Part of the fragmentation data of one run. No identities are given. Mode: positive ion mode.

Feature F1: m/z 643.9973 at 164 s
252.9917 6
267.8737 7
373.9634 10
426.3900 8
439.9757 7
441.6577 8
451.4893 6
455.9195 7
472.2708 6
473.9958 6
485.0984 6
503.9663 6
506.0946 6
512.1597 8
521.9762 8
543.0113 12
562.0323 7
582.0231 7
589.4312 7
597.2759 7
601.9704 9
602.0178 37
622.0268 7
638.0120 6
641.0106 100
641.5059 42
641.6545 8
641.9986 7

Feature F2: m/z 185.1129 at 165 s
84.9644 6
101.9390 5
116.0713 8
121.0981 7
161.9666 7
162.9692 6
163.1037 9
164.0974 6
169.0596 6
174.0811 6
178.9800 8
179.9723 4
180.0161 6
181.0148 14
181.1221 9
181.9547 6
182.0201 5
185.1127 100

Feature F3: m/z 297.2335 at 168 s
135.0843 6
195.1282 5
202.9556 6
205.0533 10
207.0415 9
218.9978 6
219.0900 6
220.9656 7
226.1359 8
247.0856 5
248.0556 8
256.9386 10
262.2172 7
268.9551 6
274.0668 7
275.1264 13
277.0643 6
277.1005 7
278.9606 11
297.2360 100

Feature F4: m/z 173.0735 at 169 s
84.9612 9
118.0656 10
122.0167 10
126.9984 7
127.0491 7
136.9303 10
139.0175 9
143.9725 10
148.0331 10
149.9385 7
150.0131 100
151.0298 7
152.0200 10
155.0997 8
158.0296 8
162.0167 10
168.0237 7
173.0772 32

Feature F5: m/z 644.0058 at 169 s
140.0692 5
162.9864 3
197.0082 3
204.9771 3
207.9514 5
212.9181 3
214.9976 4
264.9377 3
272.9038 3
295.2010 4
313.9348 5
321.0122 4
337.2698 4
361.0051 4
394.1527 4
477.9879 4
478.8944 4
499.6802 3
562.9421 3
566.9929 3
571.1567 4
602.0221 10
603.0287 5
603.1293 4
622.0290 8
640.9982 13
641.5060 6
644.0070 100

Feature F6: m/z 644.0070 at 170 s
217.0188 3
243.9375 3
245.9487 3
255.1119 3
266.9282 2
316.9361 2
324.8822 3
332.2288 3
338.9941 3
342.1537 2
353.9560 3
371.9680 3
455.9741 3
460.0216 3
461.9648 2
533.8597 3
533.8887 3
540.0020 4
557.9191 2
601.9737 3
602.0179 20
603.0006 4
622.0333 3
636.8379 3
641.0027 17
641.4969 12
642.0049 7
644.0129 100

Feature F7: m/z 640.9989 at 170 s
139.0037 4
243.8928 5
247.9365 5
252.9299 4
254.9231 7
267.9727 5
307.1287 5
328.0391 5
331.9350 5
351.9482 5
409.9330 5
413.1262 5
489.5963 7
516.4714 6
517.9995 15
519.9950 7
531.9446 6
540.9786 6
559.6256 5
581.9089 9
582.0021 14
584.0218 5
588.7383 6
597.9672 5
602.0233 45
617.9688 6
622.0292 10
641.0062 100

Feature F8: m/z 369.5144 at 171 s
149.1339 36
197.0131 29
204.9695 28
233.0652 28
245.9340 32
246.9150 43
247.9321 90
265.9379 32
283.1153 32
305.9950 28
308.0085 30
311.9436 33
325.2220 33
333.0233 45
338.9937 27
347.0103 29
348.0036 54
348.7253 29
349.0038 52
353.9620 28
354.8725 31
355.9274 27
358.0045 100
363.2416 27
364.0115 31

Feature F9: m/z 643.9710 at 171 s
200.9966 12
208.9820 9
241.0567 9
248.9153 8
267.9433 12
304.0403 10
332.1886 12
344.2441 9
391.1956 8
405.3261 10
423.1297 8
444.9133 8
459.9816 9
464.9062 13
480.1187 8
492.0369 10
504.5378 11
519.0098 8
537.9896 9
562.0152 10
570.6275 12
588.5446 9
602.0144 66
614.5377 10
638.0010 8
641.0065 100
641.4806 9
641.9877 12

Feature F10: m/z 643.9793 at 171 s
123.9860 19
180.9805 23
221.0372 23
268.9205 28
285.9461 19
288.8526 27
317.0147 21
323.0540 22
401.8874 24
437.9698 23
447.9035 23
455.9883 25
518.0021 43
524.8799 20
546.5474 22
583.2151 24
602.0224 100
602.9288 19
603.0154 30
603.0530 19
606.4440 19
640.8394 24
640.8648 29
641.0096 98
641.0748 25
641.4888 26
641.5350 43
641.7122 22

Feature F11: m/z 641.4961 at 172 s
165.0085 21
169.9280 19
204.9739 19
229.1151 18
243.9326 20
267.9369 21
310.9984 24
317.0377 23
326.8772 23
341.0659 19
352.7978 21
364.0484 23
393.9774 27
407.9696 18
450.9868 26
455.9843 34
464.4649 20
489.1249 21
500.0003 21
552.9129 17
568.6628 23
582.0062 26
601.9273 21
602.0165 100
603.0129 19
623.9541 18
637.9581 24
641.4987 26

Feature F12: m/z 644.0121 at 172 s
185.9492 2
243.0512 2
285.1372 2
289.9461 2
331.9747 2
339.2223 3
340.2762 2
363.8618 2
371.9776 2
373.9502 2
393.9278 2
408.8441 2
431.4548 2
455.9825 2
492.1135 2
518.0057 3
536.9648 2
539.7866 2
575.4410 3
582.0121 4
584.8756 2
602.0261 18
603.0193 2
637.4385 2
640.9074 3
641.0051 17
641.4913 3
644.0107 100

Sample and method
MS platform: impact
Run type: standard
Method: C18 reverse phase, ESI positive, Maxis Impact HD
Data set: Malawi Legume Study
